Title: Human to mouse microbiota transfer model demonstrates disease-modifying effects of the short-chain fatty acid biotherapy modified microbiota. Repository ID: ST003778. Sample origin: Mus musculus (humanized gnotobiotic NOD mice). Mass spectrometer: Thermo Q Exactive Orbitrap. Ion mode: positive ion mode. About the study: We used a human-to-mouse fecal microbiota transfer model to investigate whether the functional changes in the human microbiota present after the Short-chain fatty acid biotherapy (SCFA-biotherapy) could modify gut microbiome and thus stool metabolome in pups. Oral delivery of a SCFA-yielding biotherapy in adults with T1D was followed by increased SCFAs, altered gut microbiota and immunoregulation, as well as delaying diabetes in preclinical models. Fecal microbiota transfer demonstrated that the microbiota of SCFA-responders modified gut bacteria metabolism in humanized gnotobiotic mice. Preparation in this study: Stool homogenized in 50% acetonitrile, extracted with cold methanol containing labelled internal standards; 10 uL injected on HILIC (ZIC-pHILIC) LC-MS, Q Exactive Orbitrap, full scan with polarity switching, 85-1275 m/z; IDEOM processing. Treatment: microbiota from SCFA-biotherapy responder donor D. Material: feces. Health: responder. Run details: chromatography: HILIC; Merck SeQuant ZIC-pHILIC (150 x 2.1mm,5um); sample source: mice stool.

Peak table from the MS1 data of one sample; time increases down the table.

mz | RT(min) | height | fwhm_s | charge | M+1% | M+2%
223.0960 | 11.10 | 1.1e6 | 22 | - | - | -
169.0611 | 11.10 | 1.0e6 | 20 | - | - | -
323.1607 | 11.12 | 1.5e6 | 28 | - | - | -
238.0822 | 11.12 | 1.2e6 | 37 | - | - | -
227.1141 | 11.12 | 1.2e6 | 21 | - | - | -
176.0923 | 11.13 | 5.4e6 | 17 | - | - | -
239.1029 | 11.13 | 2.7e6 | 24 | - | - | -
243.0980 | 11.13 | 1.9e6 | 23 | - | - | -
236.0670 | 11.13 | 1.5e6 | 16 | - | - | -
332.1491 | 11.13 | 1.4e6 | 24 | - | - | -
209.0926 | 11.13 | 1.2e6 | 22 | - | - | -
310.1408 | 11.13 | 1.1e6 | 16 | - | - | -
252.0868 | 11.15 | 3.7e6 | 19 | - | - | -
447.1546 | 11.15 | 1.8e6 | 13 | - | - | -
387.1879 | 11.15 | 1.5e6 | 20 | - | - | -
322.1763 | 11.15 | 1.4e6 | 16 | - | - | -
180.1162 | 11.15 | 1.2e6 | 12 | - | - | -
210.0767 | 11.16 | 3.3e6 | 46 | - | - | -
187.0718 | 11.16 | 3.1e6 | 17 | - | - | -
271.1289 | 11.16 | 2.9e6 | 57 | - | - | -
292.1657 | 11.16 | 2.1e6 | 16 | - | - | -
299.1729 | 11.16 | 1.5e6 | 15 | - | - | -
334.0925 | 11.18 | 2.1e6 | 17 | - | - | -
522.2113 | 11.18 | 1.1e6 | 19 | - | - | -
315.1574 | 11.19 | 2.7e6 | 12 | - | - | -
225.0874 | 11.19 | 2.6e6 | 27 | - | - | -
372.1803 | 11.19 | 1.5e6 | 16 | - | - | -
191.0489 | 11.19 | 1.0e6 | 16 | - | - | -
188.1035 | 11.21 | 3.5e6 | 18 | - | - | -
273.1078 | 11.21 | 3.1e6 | 28 | - | - | -
344.1497 | 11.21 | 3.0e6 | 11 | - | - | -
284.0747 | 11.21 | 1.3e6 | 21 | - | - | -
239.1394 | 11.22 | 2.2e6 | 40 | - | - | -
266.1602 | 11.22 | 1.4e6 | 16 | - | - | -
325.1388 | 11.24 | 2.8e6 | 35 | - | - | -
265.1551 | 11.24 | 2.3e6 | 15 | - | - | -
281.1619 | 11.24 | 1.7e6 | 11 | - | - | -
472.1992 | 11.24 | 1.6e6 | 11 | - | - | -
324.1924 | 11.24 | 1.3e6 | 30 | - | - | -
317.1713 | 11.24 | 1.1e6 | 35 | - | - | -
144.1023 | 11.25 | 5.5e6 | 16 | - | - | -
144.6181 | 11.25 | 5.4e6 | 15 | - | - | -
343.1985 | 11.25 | 2.9e6 | 18 | - | - | -
287.1628 | 11.25 | 1.7e6 | 16 | - | - | -
211.0949 | 11.25 | 1.7e6 | 13 | - | - | -
278.1502 | 11.25 | 1.5e6 | 24 | - | - | -
353.1711 | 11.25 | 1.5e6 | 49 | - | - | -
288.2286 | 11.27 | 2.7e6 | 14 | - | - | -
104.1070 | 11.27 | 2.7e6 | 12 | - | - | -
280.1658 | 11.27 | 2.3e6 | 16 | - | - | -
201.0895 | 11.27 | 2.0e6 | 14 | - | - | -
415.1820 | 11.27 | 1.3e6 | 31 | - | - | -
190.0716 | 11.27 | 1.3e6 | 36 | - | - | -
172.0973 | 11.27 | 1.3e6 | 28 | - | - | -
369.1663 | 11.27 | 1.1e6 | 51 | - | - | -
112.0508 | 11.29 | 3.9e6 | 15 | - | - | -
195.1135 | 11.29 | 2.3e6 | 15 | - | - | -
119.0554 | 11.29 | 1.3e6 | 13 | - | - | -
256.0934 | 11.29 | 1.1e6 | 17 | - | - | -
158.0928 | 11.30 | 4.7e6 | 16 | - | - | -
236.1285 | 11.30 | 2.8e6 | 15 | - | - | -
207.0499 | 11.30 | 1.3e6 | 13 | - | - | -
335.1609 | 11.30 | 1.1e6 | 16 | - | - | -
333.1164 | 11.32 | 4.8e6 | 11 | 1 | 17 | -
333.1559 | 11.32 | 2.4e6 | 16 | - | - | -
331.0996 | 11.32 | 1.3e6 | 41 | - | - | -
184.0912 | 11.32 | 1.3e6 | 9 | - | - | -
339.1680 | 11.32 | 1.2e6 | 18 | - | - | -
353.1339 | 11.32 | 1.1e6 | 40 | - | - | -
191.1033 | 11.33 | 3.1e6 | 24 | - | - | -
171.0850 | 11.33 | 2.6e6 | 15 | - | - | -
565.7673 | 11.33 | 2.3e6 | 16 | 1 | 37 | -
346.1486 | 11.33 | 1.6e6 | 16 | - | - | -
350.1365 | 11.33 | 1.4e6 | 22 | - | - | -
468.1720 | 11.33 | 1.3e6 | 19 | - | - | -
321.1450 | 11.33 | 1.2e6 | 34 | - | - | -
336.1922 | 11.35 | 1.8e6 | 23 | - | - | -
288.0882 | 11.35 | 1.1e6 | 18 | - | - | -
104.0530 | 11.36 | 2.1e6 | 15 | - | - | -
296.0741 | 11.36 | 1.8e6 | 17 | - | - | -
483.2463 | 11.36 | 1.6e6 | 17 | - | - | -
236.1140 | 11.38 | 2.4e6 | 32 | - | - | -
303.1382 | 11.38 | 1.9e6 | 33 | - | - | -
159.0769 | 11.38 | 1.5e6 | 13 | - | - | -
175.0797 | 11.38 | 1.3e6 | 29 | - | - | -
261.1814 | 11.38 | 1.2e6 | 18 | - | - | -
283.0929 | 11.38 | 1.1e6 | 20 | - | - | -
277.1184 | 11.39 | 4.2e6 | 17 | - | - | -
257.1248 | 11.39 | 1.2e6 | 19 | - | - | -
157.0977 | 11.39 | 1.2e6 | 21 | - | - | -
182.1029 | 11.41 | 2.0e6 | 15 | - | - | -
352.1871 | 11.41 | 1.1e6 | 29 | - | - | -
236.1499 | 11.42 | 2.7e6 | 13 | - | - | -
345.1299 | 11.42 | 1.7e6 | 22 | - | - | -
367.1511 | 11.42 | 1.3e6 | 42 | - | - | -
186.0878 | 11.44 | 2.2e6 | 19 | - | - | -
314.1722 | 11.44 | 1.8e6 | 14 | - | - | -
566.2695 | 11.44 | 1.4e6 | 16 | - | - | -
305.1352 | 11.44 | 1.1e6 | 27 | - | - | -
206.0667 | 11.45 | 3.2e6 | 16 | - | - | -
241.1072 | 11.45 | 1.6e6 | 16 | - | - | -
302.1230 | 11.45 | 1.0e6 | 14 | - | - | -
224.0924 | 11.47 | 3.3e6 | 45 | - | - | -
111.0555 | 11.47 | 2.6e6 | 15 | - | - | -
285.1080 | 11.47 | 2.5e6 | 24 | - | - | -
341.1709 | 11.47 | 1.4e6 | 31 | - | - | -
259.0796 | 11.47 | 1.2e6 | 38 | - | - | -
280.1404 | 11.48 | 3.8e6 | 20 | - | - | -
180.0774 | 11.48 | 2.9e6 | 16 | - | - | -
251.1396 | 11.48 | 2.1e6 | 16 | - | - | -
391.1879 | 11.48 | 2.1e6 | 18 | - | - | -
231.1342 | 11.48 | 1.9e6 | 17 | - | - | -
299.1224 | 11.48 | 1.9e6 | 27 | - | - | -
285.1573 | 11.48 | 1.3e6 | 16 | - | - | -
226.0823 | 11.48 | 1.1e6 | 31 | - | - | -
323.1242 | 11.48 | 1.1e6 | 22 | - | - | -
111.0443 | 11.50 | 4.9e6 | 21 | - | - | -
286.1414 | 11.50 | 2.8e6 | 22 | - | - | -
357.1647 | 11.50 | 2.4e6 | 30 | - | - | -
178.1079 | 11.50 | 2.0e6 | 46 | - | - | -
263.0897 | 11.50 | 1.7e6 | 13 | - | - | -
451.2477 | 11.50 | 1.5e6 | 15 | - | - | -
313.1530 | 11.50 | 1.2e6 | 20 | - | - | -
276.1439 | 11.51 | 1.6e6 | 30 | - | - | -
315.1179 | 11.55 | 2.0e6 | 23 | - | - | -
241.0824 | 11.55 | 1.7e6 | 17 | - | - | -
256.1298 | 11.56 | 3.0e6 | 39 | - | - | -
221.0928 | 11.56 | 1.4e6 | 26 | - | - | -
543.2736 | 11.56 | 1.0e6 | 15 | - | - | -
320.1628 | 11.58 | 2.9e6 | 18 | - | - | -
382.1616 | 11.58 | 1.7e6 | 39 | - | - | -
127.0393 | 11.58 | 1.4e6 | 34 | - | - | -
275.0745 | 11.59 | 1.3e6 | 18 | - | - | -
298.1143 | 11.59 | 1.2e6 | 17 | - | - | -
178.0717 | 11.59 | 1.2e6 | 56 | - | - | -
138.0553 | 11.61 | 2.9e6 | 25 | - | - | -
140.0822 | 11.61 | 2.8e6 | 15 | - | - | -
227.0798 | 11.61 | 1.0e6 | 15 | - | - | -
173.0563 | 11.62 | 1.8e6 | 17 | - | - | -
293.1134 | 11.64 | 2.5e6 | 26 | - | - | -
233.1133 | 11.64 | 1.4e6 | 19 | - | - | -
207.0871 | 11.64 | 1.3e6 | 27 | - | - | -
300.1063 | 11.64 | 1.1e6 | 45 | - | - | -
237.0871 | 11.64 | 1.0e6 | 21 | - | - | -
346.1808 | 11.65 | 2.8e6 | 18 | - | - | -
173.1290 | 11.65 | 2.5e6 | 13 | - | - | -
176.1287 | 11.65 | 2.4e6 | 14 | - | - | -
197.0928 | 11.65 | 2.0e6 | 19 | - | - | -
144.0659 | 11.65 | 1.8e6 | 27 | - | - | -
303.0653 | 11.65 | 1.6e6 | 18 | - | - | -
270.1093 | 11.65 | 1.4e6 | 17 | - | - | -
478.9053 | 11.65 | 1.3e6 | 21 | 3 | 73 | -
262.1655 | 11.65 | 1.2e6 | 63 | - | - | -
333.1457 | 11.65 | 1.0e6 | 11 | - | - | -
148.0972 | 11.67 | 4.9e6 | 32 | - | - | -
211.1062 | 11.67 | 3.9e6 | 15 | - | - | -
355.1623 | 11.67 | 1.8e6 | 18 | - | - | -
201.1072 | 11.67 | 1.4e6 | 26 | - | - | -
245.0832 | 11.67 | 1.2e6 | 17 | - | - | -
255.1084 | 11.67 | 1.0e6 | 18 | - | - | -
465.2723 | 11.67 | 1.0e6 | 18 | - | - | -
251.1031 | 11.68 | 4.7e6 | 20 | - | - | -
274.1044 | 11.68 | 2.3e6 | 13 | - | - | -
254.1144 | 11.68 | 1.7e6 | 24 | - | - | -
153.0551 | 11.68 | 1.1e6 | 24 | - | - | -
316.1376 | 11.70 | 2.2e6 | 30 | - | - | -
265.6566 | 11.70 | 1.4e6 | 25 | - | - | -
271.0925 | 11.70 | 1.2e6 | 21 | - | - | -
217.0692 | 11.70 | 1.1e6 | 39 | - | - | -
222.1342 | 11.71 | 1.7e6 | 27 | - | - | -
138.1029 | 11.71 | 1.4e6 | 17 | - | - | -
409.1730 | 11.71 | 1.2e6 | 34 | - | - | -
313.1032 | 11.71 | 1.0e6 | 37 | - | - | -
379.1984 | 11.73 | 3.9e6 | 16 | - | - | -
301.1152 | 11.73 | 2.5e6 | 28 | - | - | -
434.2278 | 11.73 | 1.1e6 | 11 | - | - | -
414.2031 | 11.74 | 3.8e6 | 18 | - | - | -
188.1035 | 11.74 | 2.4e6 | 16 | - | - | -
296.0859 | 11.74 | 1.1e6 | 15 | - | - | -
177.0876 | 11.76 | 2.8e6 | 24 | - | - | -
289.1125 | 11.76 | 1.6e6 | 13 | - | - | -
478.5714 | 11.76 | 1.5e6 | 26 | - | - | -
305.1232 | 11.78 | 1.7e6 | 14 | - | - | -
330.1159 | 11.79 | 3.9e6 | 51 | - | - | -
184.1086 | 11.79 | 3.6e6 | 16 | - | - | -
147.0768 | 11.79 | 2.2e6 | 24 | - | - | -
417.1929 | 11.79 | 1.1e6 | 32 | - | - | -
127.0505 | 11.81 | 2.6e6 | 22 | - | - | -
227.1144 | 11.81 | 1.9e6 | 17 | - | - | -
214.1193 | 11.81 | 1.6e6 | 19 | - | - | -
310.1769 | 11.81 | 1.5e6 | 17 | - | - | -
215.1397 | 11.81 | 1.3e6 | 29 | - | - | -
261.1294 | 11.81 | 1.1e6 | 25 | - | - | -
346.1617 | 11.81 | 1.1e6 | 31 | - | - | -
175.0720 | 11.82 | 4.2e6 | 16 | - | - | -
206.0452 | 11.82 | 2.6e6 | 37 | - | - | -
331.1296 | 11.82 | 2.2e6 | 32 | - | - | -
380.1967 | 11.82 | 1.6e6 | 13 | - | - | -
473.2839 | 11.82 | 1.5e6 | 16 | - | - | -
198.1243 | 11.84 | 2.3e6 | 15 | - | - | -
